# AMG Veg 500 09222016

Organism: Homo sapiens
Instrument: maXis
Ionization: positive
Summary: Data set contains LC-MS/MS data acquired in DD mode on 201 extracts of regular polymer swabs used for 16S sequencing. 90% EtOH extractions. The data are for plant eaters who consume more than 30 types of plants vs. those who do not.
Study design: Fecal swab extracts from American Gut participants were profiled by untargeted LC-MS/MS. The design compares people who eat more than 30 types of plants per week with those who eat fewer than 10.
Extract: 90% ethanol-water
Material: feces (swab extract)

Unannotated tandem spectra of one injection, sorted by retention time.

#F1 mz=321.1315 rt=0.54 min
| m/z | rel. int. |
|---|---|
| 132.1021 | 8 |
| 143.1157 | 7 |
| 173.1269 | 9 |
| 189.0928 | 6 |
| 206.0470 | 5 |
| 211.0811 | 7 |
| 261.1301 | 10 |
| 319.1365 | 113 |
| 321.1308 | 999 |

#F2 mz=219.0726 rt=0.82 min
| m/z | rel. int. |
|---|---|
| 75.0417 | 87 |
| 84.0434 | 75 |
| 86.0967 | 75 |
| 87.0427 | 227 |
| 97.0640 | 80 |
| 105.0048 | 90 |
| 107.0032 | 100 |
| 118.0837 | 82 |
| 120.0316 | 92 |
| 120.0666 | 115 |
| 129.1005 | 122 |
| 130.0654 | 82 |
| 130.9702 | 72 |
| 132.0711 | 87 |
| 147.0990 | 169 |
| 148.0614 | 82 |
| 149.0287 | 87 |
| 155.0375 | 122 |
| 160.0762 | 87 |
| 167.0151 | 80 |
| 170.0627 | 85 |
| 173.0644 | 130 |
| 174.1002 | 80 |
| 177.0218 | 177 |
| 177.0934 | 75 |
| 179.0262 | 82 |
| 179.0559 | 77 |
| 189.1076 | 122 |
| 191.0769 | 107 |
| 192.1016 | 90 |
| 195.0600 | 95 |
| 197.1056 | 97 |
| 201.0807 | 75 |
| 207.0573 | 252 |
| 209.0844 | 77 |
| 219.0706 | 999 |

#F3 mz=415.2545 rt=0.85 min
| m/z | rel. int. |
|---|---|
| 86.0956 | 160 |
| 87.0425 | 46 |
| 89.0586 | 909 |
| 90.0622 | 101 |
| 132.0989 | 40 |
| 133.0854 | 999 |
| 138.0238 | 34 |
| 147.0358 | 38 |
| 158.0955 | 47 |
| 161.0515 | 40 |
| 166.0908 | 37 |
| 177.1124 | 429 |
| 177.9531 | 34 |
| 184.0683 | 36 |
| 186.0793 | 37 |
| 221.1425 | 90 |
| 225.0633 | 33 |
| 235.0759 | 35 |
| 253.1241 | 39 |
| 259.1413 | 42 |
| 261.1544 | 36 |
| 270.1618 | 33 |
| 277.1519 | 42 |
| 281.0988 | 39 |
| 289.0493 | 37 |
| 300.1337 | 35 |
| 314.1541 | 46 |
| 318.1427 | 42 |
| 327.1986 | 68 |
| 332.1267 | 35 |
| 336.3969 | 34 |
| 338.1124 | 48 |
| 369.1965 | 34 |
| 371.2299 | 54 |
| 413.1928 | 36 |
| 415.2589 | 113 |

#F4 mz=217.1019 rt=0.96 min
| m/z | rel. int. |
|---|---|
| 97.0613 | 113 |
| 105.0018 | 131 |
| 117.0711 | 165 |
| 128.0950 | 101 |
| 130.0631 | 55 |
| 132.1712 | 168 |
| 142.1241 | 147 |
| 143.0379 | 64 |
| 144.0817 | 999 |
| 155.0640 | 226 |
| 157.1339 | 82 |
| 160.0399 | 61 |
| 160.0781 | 92 |
| 171.9804 | 64 |
| 183.0520 | 153 |
| 185.0979 | 104 |
| 186.1091 | 110 |
| 191.0771 | 104 |
| 196.1290 | 116 |
| 198.1103 | 70 |
| 199.1269 | 156 |
| 207.0637 | 147 |
| 208.0596 | 116 |
| 209.0943 | 125 |
| 209.9844 | 107 |
| 217.1038 | 654 |

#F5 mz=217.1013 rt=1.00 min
| m/z | rel. int. |
|---|---|
| 107.0472 | 53 |
| 110.0682 | 57 |
| 116.0768 | 76 |
| 121.1008 | 59 |
| 128.1043 | 41 |
| 129.1035 | 108 |
| 133.0683 | 72 |
| 142.0603 | 25 |
| 144.0796 | 999 |
| 155.0574 | 59 |
| 155.1057 | 43 |
| 157.0867 | 35 |
| 161.0464 | 86 |
| 170.0849 | 119 |
| 172.0193 | 59 |
| 173.0771 | 74 |
| 174.1061 | 57 |
| 175.0262 | 27 |
| 189.0434 | 88 |
| 199.0573 | 59 |
| 199.1067 | 74 |
| 203.0812 | 115 |
| 207.0474 | 108 |

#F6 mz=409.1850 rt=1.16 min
| m/z | rel. int. |
|---|---|
| 86.0964 | 35 |
| 120.0822 | 24 |
| 130.0488 | 14 |
| 133.0874 | 13 |
| 136.0741 | 13 |
| 142.0576 | 10 |
| 144.0804 | 10 |
| 147.0769 | 20 |
| 153.0569 | 10 |
| 158.0956 | 15 |
| 183.0234 | 10 |
| 183.0843 | 12 |
| 192.0669 | 13 |
| 197.0694 | 10 |
| 200.1411 | 10 |
| 205.0452 | 10 |
| 208.0343 | 10 |
| 211.1326 | 13 |
| 233.1670 | 10 |
| 235.0596 | 10 |
| 249.1005 | 11 |
| 259.1076 | 10 |
| 261.1567 | 11 |
| 318.9214 | 16 |
| 343.1413 | 14 |
| 349.1865 | 50 |
| 350.1907 | 19 |
| 363.0773 | 13 |
| 364.1375 | 10 |
| 370.1396 | 15 |
| 374.1030 | 12 |
| 382.0958 | 24 |
| 389.1320 | 10 |
| 389.2000 | 11 |
| 407.1901 | 440 |
| 409.1837 | 999 |

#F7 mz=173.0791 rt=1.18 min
| m/z | rel. int. |
|---|---|
| 76.0374 | 176 |
| 80.9917 | 122 |
| 86.0962 | 107 |
| 97.1084 | 103 |
| 113.9407 | 130 |
| 116.0717 | 122 |
| 127.0715 | 306 |
| 128.0471 | 119 |
| 128.0717 | 126 |
| 129.0874 | 111 |
| 130.0679 | 161 |
| 130.9627 | 157 |
| 132.0019 | 214 |
| 137.0835 | 168 |
| 146.0583 | 559 |
| 150.0135 | 115 |
| 154.2025 | 54 |
| 155.1503 | 57 |
| 156.1117 | 145 |
| 158.0269 | 138 |
| 158.0726 | 126 |
| 161.1569 | 103 |
| 165.1161 | 130 |
| 173.0790 | 999 |

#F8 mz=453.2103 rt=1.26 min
| m/z | rel. int. |
|---|---|
| 83.0857 | 19 |
| 86.0973 | 14 |
| 109.0988 | 20 |
| 126.0908 | 23 |
| 131.0899 | 14 |
| 144.0749 | 18 |
| 147.0103 | 14 |
| 156.0837 | 20 |
| 158.0990 | 20 |
| 163.1213 | 14 |
| 165.0940 | 14 |
| 195.0208 | 24 |
| 207.1123 | 16 |
| 223.1063 | 16 |
| 231.1158 | 18 |
| 237.0440 | 18 |
| 239.1070 | 15 |
| 243.1240 | 16 |
| 262.1379 | 17 |
| 274.9467 | 15 |
| 277.1013 | 15 |
| 277.1168 | 19 |
| 291.1526 | 16 |
| 294.0968 | 16 |
| 303.1180 | 19 |
| 303.1794 | 22 |
| 321.1231 | 19 |
| 342.1084 | 18 |
| 347.2046 | 15 |
| 351.2074 | 17 |
| 402.1646 | 14 |
| 409.1715 | 27 |
| 410.1935 | 24 |
| 451.0686 | 18 |
| 451.2142 | 141 |
| 453.2108 | 999 |

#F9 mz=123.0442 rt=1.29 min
| m/z | rel. int. |
|---|---|
| 79.0161 | 34 |
| 95.0482 | 187 |
| 123.0432 | 999 |

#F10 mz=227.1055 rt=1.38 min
| m/z | rel. int. |
|---|---|
| 91.0538 | 41 |
| 98.0651 | 58 |
| 100.9914 | 41 |
| 117.0738 | 48 |
| 118.9400 | 42 |
| 120.0785 | 44 |
| 126.0899 | 39 |
| 133.0990 | 70 |
| 135.0792 | 35 |
| 141.0204 | 41 |
| 145.0182 | 117 |
| 153.0328 | 34 |
| 161.0707 | 44 |
| 163.0737 | 38 |
| 163.1508 | 87 |
| 163.9459 | 47 |
| 167.0818 | 34 |
| 167.1119 | 38 |
| 175.0788 | 32 |
| 177.0447 | 70 |
| 181.0489 | 50 |
| 189.0460 | 84 |
| 191.0691 | 45 |
| 191.1743 | 47 |
| 192.1079 | 38 |
| 195.0590 | 33 |
| 205.0770 | 39 |
| 207.0536 | 47 |
| 208.0961 | 45 |
| 209.1118 | 39 |
| 209.1550 | 84 |
| 210.0034 | 40 |
| 211.0946 | 48 |
| 216.0561 | 52 |
| 223.0557 | 55 |
| 227.1039 | 999 |

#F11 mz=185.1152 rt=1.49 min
| m/z | rel. int. |
|---|---|
| 95.0859 | 74 |
| 105.0710 | 85 |
| 114.9636 | 56 |
| 116.9455 | 67 |
| 116.9785 | 94 |
| 117.9814 | 163 |
| 121.0125 | 58 |
| 129.9821 | 60 |
| 131.9753 | 76 |
| 135.9466 | 72 |
| 139.9872 | 36 |
| 154.0679 | 72 |
| 160.9773 | 107 |
| 167.0218 | 83 |
| 167.1083 | 89 |
| 167.1465 | 38 |
| 185.1142 | 999 |

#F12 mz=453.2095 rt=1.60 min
| m/z | rel. int. |
|---|---|
| 131.0840 | 7 |
| 133.1026 | 7 |
| 139.0441 | 6 |
| 147.0672 | 6 |
| 147.1150 | 5 |
| 166.0907 | 7 |
| 193.0691 | 6 |
| 195.0664 | 7 |
| 197.0749 | 7 |
| 214.1499 | 7 |
| 235.1144 | 7 |
| 241.1331 | 6 |
| 244.0821 | 5 |
| 251.0788 | 7 |
| 263.1436 | 6 |
| 269.0738 | 7 |
| 276.0648 | 5 |
| 303.1416 | 8 |
| 309.1692 | 5 |
| 309.2931 | 6 |
| 312.2113 | 6 |
| 335.1128 | 7 |
| 341.2369 | 7 |
| 353.0871 | 6 |
| 363.2696 | 5 |
| 393.2057 | 18 |
| 394.1254 | 7 |
| 407.1765 | 11 |
| 414.2783 | 5 |
| 415.7147 | 5 |
| 420.1098 | 6 |
| 425.2212 | 5 |
| 451.2152 | 369 |
| 453.2097 | 999 |

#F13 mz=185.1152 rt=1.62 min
| m/z | rel. int. |
|---|---|
| 98.9700 | 53 |
| 109.1026 | 53 |
| 113.9637 | 90 |
| 116.9459 | 55 |
| 116.9704 | 87 |
| 117.9770 | 41 |
| 127.9758 | 67 |
| 131.9735 | 69 |
| 141.9581 | 146 |
| 143.9648 | 73 |
| 145.9339 | 77 |
| 157.1522 | 61 |
| 160.9740 | 24 |
| 161.9742 | 79 |
| 162.0098 | 120 |
| 162.0692 | 116 |
| 167.0722 | 39 |
| 179.9522 | 73 |
| 179.9797 | 45 |
| 185.1154 | 999 |

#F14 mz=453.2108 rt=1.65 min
| m/z | rel. int. |
|---|---|
| 127.1141 | 9 |
| 137.0914 | 7 |
| 147.1090 | 9 |
| 183.0894 | 6 |
| 197.0822 | 7 |
| 203.1002 | 6 |
| 215.1569 | 9 |
| 224.0592 | 7 |
| 225.1434 | 7 |
| 247.1435 | 6 |
| 248.0975 | 7 |
| 253.1526 | 7 |
| 259.1333 | 6 |
| 262.7556 | 7 |
| 266.2081 | 6 |
| 269.1186 | 6 |
| 276.0282 | 6 |
| 301.2519 | 6 |
| 317.9561 | 6 |
| 328.6778 | 6 |
| 333.7675 | 9 |
| 366.1476 | 8 |
| 372.4100 | 8 |
| 376.1810 | 6 |
| 393.2111 | 35 |
| 394.0690 | 7 |
| 394.2070 | 12 |
| 397.2315 | 6 |
| 404.1072 | 6 |
| 431.0181 | 10 |
| 434.0716 | 6 |
| 435.2313 | 9 |
| 450.2495 | 6 |
| 451.2152 | 411 |
| 451.5495 | 8 |
| 453.2104 | 999 |

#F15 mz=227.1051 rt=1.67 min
| m/z | rel. int. |
|---|---|
| 81.0310 | 75 |
| 97.0799 | 79 |
| 97.9647 | 83 |
| 107.0835 | 59 |
| 112.0749 | 48 |
| 114.0717 | 59 |
| 114.9669 | 24 |
| 124.0883 | 77 |
| 128.9503 | 40 |
| 135.0470 | 55 |
| 135.0867 | 92 |
| 137.0130 | 90 |
| 139.0530 | 138 |
| 143.9597 | 37 |
| 154.0619 | 63 |
| 155.0296 | 70 |
| 155.0756 | 96 |
| 161.0668 | 64 |
| 163.0250 | 57 |
| 174.0907 | 57 |
| 180.0687 | 77 |
| 180.1809 | 94 |
| 181.9537 | 53 |
| 183.0792 | 184 |
| 191.0632 | 50 |
| 194.0931 | 50 |
| 198.0211 | 42 |
| 199.0936 | 70 |
| 211.1353 | 61 |
| 216.0868 | 75 |
| 224.0906 | 55 |
| 227.1043 | 999 |

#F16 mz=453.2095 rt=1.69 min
| m/z | rel. int. |
|---|---|
| 111.0903 | 14 |
| 120.0794 | 12 |
| 125.0425 | 16 |
| 131.0154 | 13 |
| 150.0417 | 13 |
| 177.1094 | 14 |
| 186.0900 | 19 |
| 207.0215 | 13 |
| 207.0862 | 14 |
| 224.1016 | 15 |
| 229.1602 | 17 |
| 235.1115 | 16 |
| 238.0163 | 14 |
| 249.9709 | 16 |
| 252.0730 | 18 |
| 256.0576 | 14 |
| 257.0689 | 13 |
| 301.0838 | 13 |
| 307.1156 | 19 |
| 321.0713 | 22 |
| 335.0284 | 16 |
| 336.1911 | 13 |
| 337.0796 | 17 |
| 339.1902 | 17 |
| 363.0236 | 17 |
| 367.1951 | 15 |
| 376.2117 | 13 |
| 393.2125 | 138 |
| 394.2072 | 55 |
| 409.1211 | 14 |
| 432.3104 | 13 |
| 433.2223 | 13 |
| 435.2359 | 16 |
| 435.6568 | 17 |
| 451.2192 | 537 |
| 453.2090 | 999 |

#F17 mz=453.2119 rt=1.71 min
| m/z | rel. int. |
|---|---|
| 86.0940 | 13 |
| 115.0912 | 13 |
| 123.0529 | 12 |
| 126.0543 | 12 |
| 130.0824 | 11 |
| 136.0676 | 18 |
| 139.0425 | 12 |
| 146.0630 | 13 |
| 173.0796 | 12 |
| 199.1698 | 12 |
| 201.1173 | 12 |
| 202.0544 | 18 |
| 206.9252 | 13 |
| 215.1316 | 12 |
| 218.0474 | 13 |
| 221.0934 | 12 |
| 229.1084 | 26 |
| 236.1322 | 12 |
| 239.1239 | 13 |
| 245.0514 | 15 |
| 263.1398 | 20 |
| 275.1284 | 20 |
| 289.1235 | 12 |
| 292.0462 | 12 |
| 294.1123 | 12 |
| 306.9379 | 12 |
| 343.1123 | 11 |
| 354.0857 | 14 |
| 363.0182 | 18 |
| 369.9118 | 12 |
| 393.2120 | 120 |
| 395.2230 | 12 |
| 419.9562 | 12 |
| 451.2160 | 588 |
| 451.2917 | 14 |
| 453.2104 | 999 |

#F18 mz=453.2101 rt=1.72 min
| m/z | rel. int. |
|---|---|
| 84.0732 | 11 |
| 120.0825 | 13 |
| 130.0531 | 14 |
| 139.0408 | 7 |
| 142.1202 | 9 |
| 157.9754 | 8 |
| 158.0119 | 8 |
| 161.0576 | 8 |
| 173.0707 | 9 |
| 179.0802 | 9 |
| 181.0633 | 8 |
| 231.1210 | 12 |
| 241.0065 | 9 |
| 243.0304 | 8 |
| 253.0981 | 9 |
| 256.0583 | 10 |
| 259.0732 | 8 |
| 266.1224 | 10 |
| 277.1501 | 9 |
| 295.0894 | 10 |
| 297.1036 | 11 |
| 299.0550 | 11 |
| 306.0545 | 8 |
| 309.1082 | 8 |
| 313.1231 | 11 |
| 320.1598 | 13 |
| 355.1047 | 8 |
| 359.1862 | 8 |
| 379.1304 | 9 |
| 393.2072 | 62 |
| 393.2932 | 9 |
| 403.1622 | 9 |
| 410.0681 | 8 |
| 415.1241 | 10 |
| 451.2141 | 462 |
| 453.2086 | 999 |

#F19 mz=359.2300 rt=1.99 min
| m/z | rel. int. |
|---|---|
| 86.0958 | 778 |
| 97.0656 | 205 |
| 114.0515 | 163 |
| 124.0834 | 163 |
| 132.1006 | 247 |
| 146.0866 | 201 |
| 146.1027 | 163 |
| 178.0801 | 184 |
| 195.1038 | 305 |
| 200.1412 | 999 |
| 201.0265 | 155 |
| 201.1293 | 318 |
| 202.9998 | 155 |
| 210.0427 | 213 |
| 213.1419 | 188 |
| 217.1322 | 180 |
| 218.0703 | 167 |
| 225.0082 | 176 |
| 227.0917 | 167 |
| 228.1337 | 535 |
| 229.0368 | 368 |
| 229.1627 | 385 |
| 234.0338 | 155 |
| 239.0008 | 380 |
| 240.9991 | 255 |
| 244.0739 | 171 |
| 255.1780 | 247 |
| 259.0232 | 155 |
| 305.0495 | 171 |
| 307.0789 | 188 |
| 311.0675 | 180 |
| 311.1317 | 159 |
| 329.0726 | 305 |
| 357.0388 | 171 |
| 357.2518 | 163 |
| 359.2276 | 280 |

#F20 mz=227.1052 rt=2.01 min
| m/z | rel. int. |
|---|---|
| 84.0767 | 51 |
| 87.0980 | 40 |
| 91.0553 | 38 |
| 119.9747 | 57 |
| 121.0986 | 254 |
| 128.0577 | 69 |
| 139.0521 | 111 |
| 142.9616 | 17 |
| 144.9585 | 54 |
| 145.0185 | 46 |
| 147.1106 | 41 |
| 159.8938 | 29 |
| 159.9647 | 52 |
| 163.0284 | 100 |
| 163.9372 | 40 |
| 167.0923 | 60 |
| 172.0604 | 35 |
| 173.1350 | 37 |
| 179.9896 | 46 |
| 181.0387 | 55 |
| 182.9733 | 63 |
| 189.0198 | 49 |
| 189.1263 | 45 |
| 198.0468 | 54 |
| 204.9704 | 49 |
| 205.0891 | 165 |
| 207.0526 | 43 |
| 209.1334 | 41 |
| 214.0617 | 43 |
| 215.0188 | 41 |
| 227.1051 | 999 |

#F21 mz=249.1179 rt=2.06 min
| m/z | rel. int. |
|---|---|
| 86.0947 | 70 |
| 88.9152 | 80 |
| 91.0523 | 168 |
| 97.1049 | 98 |
| 98.9825 | 88 |
| 109.0462 | 120 |
| 110.0701 | 50 |
| 113.0361 | 88 |
| 118.9770 | 88 |
| 119.0019 | 58 |
| 126.0518 | 138 |
| 129.0522 | 83 |
| 133.1036 | 63 |
| 136.1159 | 73 |
| 137.0760 | 65 |
| 138.0946 | 100 |
| 147.0481 | 93 |
| 161.0677 | 238 |
| 163.0019 | 73 |
| 163.0299 | 143 |
| 163.9949 | 63 |
| 168.9962 | 88 |
| 177.0944 | 80 |
| 177.1634 | 110 |
| 189.0157 | 105 |
| 195.1049 | 63 |
| 198.0392 | 50 |
| 198.9719 | 85 |
| 205.0871 | 178 |
| 207.0519 | 218 |
| 207.1095 | 80 |
| 208.9911 | 65 |
| 220.0258 | 50 |
| 227.1155 | 63 |
| 228.0106 | 35 |
| 249.1180 | 999 |

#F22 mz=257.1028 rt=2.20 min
| m/z | rel. int. |
|---|---|
| 84.0812 | 152 |
| 85.1024 | 117 |
| 104.0450 | 127 |
| 116.0694 | 138 |
| 116.9643 | 434 |
| 134.9723 | 262 |
| 136.0783 | 127 |
| 138.0882 | 124 |
| 139.0422 | 127 |
| 142.9548 | 114 |
| 147.0355 | 324 |
| 151.9789 | 127 |
| 156.9764 | 145 |
| 160.0475 | 310 |
| 176.9835 | 134 |
| 178.9956 | 134 |
| 182.0612 | 448 |
| 183.0788 | 162 |
| 193.1317 | 114 |
| 196.0527 | 127 |
| 197.0101 | 117 |
| 199.0058 | 117 |
| 203.0089 | 165 |
| 203.0770 | 207 |
| 204.0678 | 155 |
| 205.0139 | 999 |
| 205.0732 | 141 |
| 216.0422 | 121 |
| 227.1073 | 200 |
| 234.0317 | 117 |
| 234.0941 | 238 |
| 235.0884 | 747 |
| 236.0029 | 127 |
| 239.9124 | 141 |
| 249.0390 | 272 |
| 250.0341 | 131 |

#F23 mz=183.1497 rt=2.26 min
| m/z | rel. int. |
|---|---|
| 97.9679 | 296 |
| 113.9638 | 284 |
| 115.9839 | 101 |
| 123.0674 | 128 |
| 131.9723 | 110 |
| 136.0750 | 632 |
| 137.0349 | 125 |
| 137.0742 | 82 |
| 141.9622 | 434 |
| 156.1371 | 999 |
| 158.9757 | 110 |
| 159.9693 | 321 |
| 162.0550 | 70 |
| 163.1904 | 79 |
| 164.0696 | 425 |
| 164.1234 | 58 |
| 165.0763 | 134 |
| 177.9782 | 223 |
| 183.1506 | 699 |

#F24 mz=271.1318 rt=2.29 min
| m/z | rel. int. |
|---|---|
| 93.0690 | 24 |
| 102.0666 | 16 |
| 113.0335 | 18 |
| 121.0382 | 15 |
| 121.0789 | 20 |
| 124.0521 | 17 |
| 126.0479 | 25 |
| 128.0622 | 15 |
| 135.0793 | 20 |
| 139.0496 | 24 |
| 145.0148 | 49 |
| 155.1198 | 16 |
| 161.0667 | 113 |
| 161.1299 | 19 |
| 163.0276 | 39 |
| 177.1024 | 18 |
| 179.1085 | 24 |
| 179.1485 | 16 |
| 181.0394 | 51 |
| 183.0744 | 29 |
| 189.0461 | 45 |
| 194.9523 | 16 |
| 196.0857 | 36 |
| 205.0490 | 22 |
| 207.0528 | 179 |
| 208.0578 | 33 |
| 226.0758 | 18 |
| 227.1063 | 51 |
| 231.1363 | 19 |
| 233.0684 | 70 |
| 234.0635 | 16 |
| 249.1179 | 43 |
| 250.1196 | 16 |
| 251.0791 | 106 |
| 262.1236 | 17 |
| 271.1307 | 999 |

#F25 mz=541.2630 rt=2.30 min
| m/z | rel. int. |
|---|---|
| 481.2621 | 31 |
| 482.2646 | 9 |
| 539.2681 | 253 |
| 541.2625 | 999 |

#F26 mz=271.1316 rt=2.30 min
| m/z | rel. int. |
|---|---|
| 89.0582 | 36 |
| 99.0484 | 30 |
| 100.9904 | 36 |
| 106.0289 | 26 |
| 107.0837 | 25 |
| 112.0858 | 24 |
| 115.0778 | 23 |
| 124.1036 | 23 |
| 126.0902 | 37 |
| 129.1026 | 23 |
| 135.0899 | 26 |
| 143.0030 | 26 |
| 145.0165 | 41 |
| 147.1211 | 23 |
| 152.0585 | 31 |
| 161.0666 | 156 |
| 163.0283 | 74 |
| 167.0985 | 24 |
| 174.0736 | 47 |
| 179.1088 | 24 |
| 181.0365 | 56 |
| 189.0419 | 92 |
| 196.0869 | 49 |
| 205.0907 | 49 |
| 205.1585 | 33 |
| 206.9684 | 28 |
| 207.0542 | 269 |
| 225.0597 | 23 |
| 227.0455 | 26 |
| 227.1102 | 31 |
| 233.0709 | 97 |
| 249.1192 | 120 |
| 251.0812 | 282 |
| 252.0881 | 29 |
| 252.1640 | 33 |
| 271.1312 | 999 |

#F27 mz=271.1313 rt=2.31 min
| m/z | rel. int. |
|---|---|
| 84.0851 | 16 |
| 108.0851 | 18 |
| 115.0047 | 19 |
| 117.0752 | 16 |
| 119.0033 | 56 |
| 120.0461 | 15 |
| 121.1042 | 31 |
| 126.0922 | 18 |
| 137.0950 | 27 |
| 139.0729 | 18 |
| 145.0188 | 27 |
| 145.1060 | 16 |
| 148.0450 | 18 |
| 149.1024 | 27 |
| 152.0614 | 38 |
| 161.0103 | 16 |
| 161.0638 | 56 |
| 163.0268 | 103 |
| 176.1186 | 18 |
| 181.0403 | 78 |
| 183.0795 | 32 |
| 204.0562 | 16 |
| 207.0540 | 191 |
| 208.0558 | 22 |
| 208.1311 | 21 |
| 213.0769 | 21 |
| 217.1233 | 16 |
| 225.0643 | 35 |
| 227.0605 | 16 |
| 227.1112 | 16 |
| 231.0511 | 32 |
| 233.0693 | 104 |
| 235.1738 | 74 |
| 249.1237 | 42 |
| 251.0819 | 89 |
| 271.1308 | 999 |

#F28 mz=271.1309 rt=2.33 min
| m/z | rel. int. |
|---|---|
| 85.0110 | 18 |
| 89.0615 | 19 |
| 93.0685 | 18 |
| 115.0366 | 20 |
| 119.0010 | 19 |
| 121.0686 | 18 |
| 121.1000 | 27 |
| 122.1029 | 17 |
| 128.0606 | 17 |
| 133.1021 | 17 |
| 135.0807 | 28 |
| 138.1314 | 19 |
| 139.0511 | 19 |
| 145.0190 | 30 |
| 147.0420 | 15 |
| 152.0596 | 17 |
| 161.0432 | 17 |
| 161.0667 | 73 |
| 163.0283 | 102 |
| 166.0900 | 40 |
| 174.0699 | 33 |
| 181.0384 | 130 |
| 183.0800 | 29 |
| 189.0431 | 62 |
| 192.0325 | 20 |
| 195.1402 | 15 |
| 204.1403 | 16 |
| 207.0536 | 111 |
| 225.0645 | 60 |
| 227.1072 | 18 |
| 233.0639 | 22 |
| 249.1231 | 29 |
| 250.8168 | 16 |
| 251.0787 | 103 |
| 252.0817 | 49 |
| 271.1298 | 999 |

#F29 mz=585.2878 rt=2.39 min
| m/z | rel. int. |
|---|---|
| 86.0982 | 17 |
| 87.0416 | 8 |
| 89.0589 | 17 |
| 120.0810 | 11 |
| 121.0284 | 12 |
| 133.0825 | 10 |
| 136.0775 | 14 |
| 139.0383 | 43 |
| 140.0418 | 8 |
| 151.0388 | 7 |
| 163.0390 | 51 |
| 164.0466 | 9 |
| 164.0711 | 10 |
| 165.0539 | 10 |
| 177.0513 | 8 |
| 182.0817 | 11 |
| 189.0511 | 11 |
| 211.0791 | 7 |
| 213.0513 | 7 |
| 215.1279 | 7 |
| 243.0655 | 11 |
| 293.1430 | 7 |
| 369.0931 | 7 |
| 371.1156 | 12 |
| 525.2833 | 65 |
| 526.2886 | 18 |
| 527.3052 | 7 |
| 547.1156 | 7 |
| 549.1361 | 62 |
| 550.1441 | 10 |
| 551.1531 | 11 |
| 582.3223 | 7 |
| 583.1353 | 10 |
| 583.2087 | 11 |
| 583.2943 | 440 |
| 585.2880 | 999 |

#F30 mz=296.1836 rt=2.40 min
| m/z | rel. int. |
|---|---|
| 80.0537 | 185 |
| 86.0949 | 19 |
| 87.0414 | 62 |
| 89.0588 | 999 |
| 90.0609 | 69 |
| 101.9149 | 21 |
| 102.0670 | 240 |
| 104.0537 | 25 |
| 107.0693 | 28 |
| 111.0719 | 28 |
| 120.0777 | 19 |
| 124.0810 | 125 |
| 126.0877 | 27 |
| 131.0678 | 67 |
| 133.0866 | 730 |
| 134.0875 | 43 |
| 136.0719 | 32 |
| 142.0904 | 20 |
| 144.1036 | 18 |
| 145.1061 | 21 |
| 146.0990 | 43 |
| 148.1254 | 17 |
| 155.0979 | 34 |
| 166.0491 | 16 |
| 177.1115 | 220 |
| 178.1143 | 41 |
| 182.0884 | 20 |
| 182.1263 | 17 |
| 192.0123 | 18 |
| 200.1536 | 17 |
| 206.0864 | 21 |
| 219.1184 | 23 |
| 221.1382 | 34 |
| 229.0197 | 18 |
| 277.1932 | 18 |
| 294.1423 | 25 |
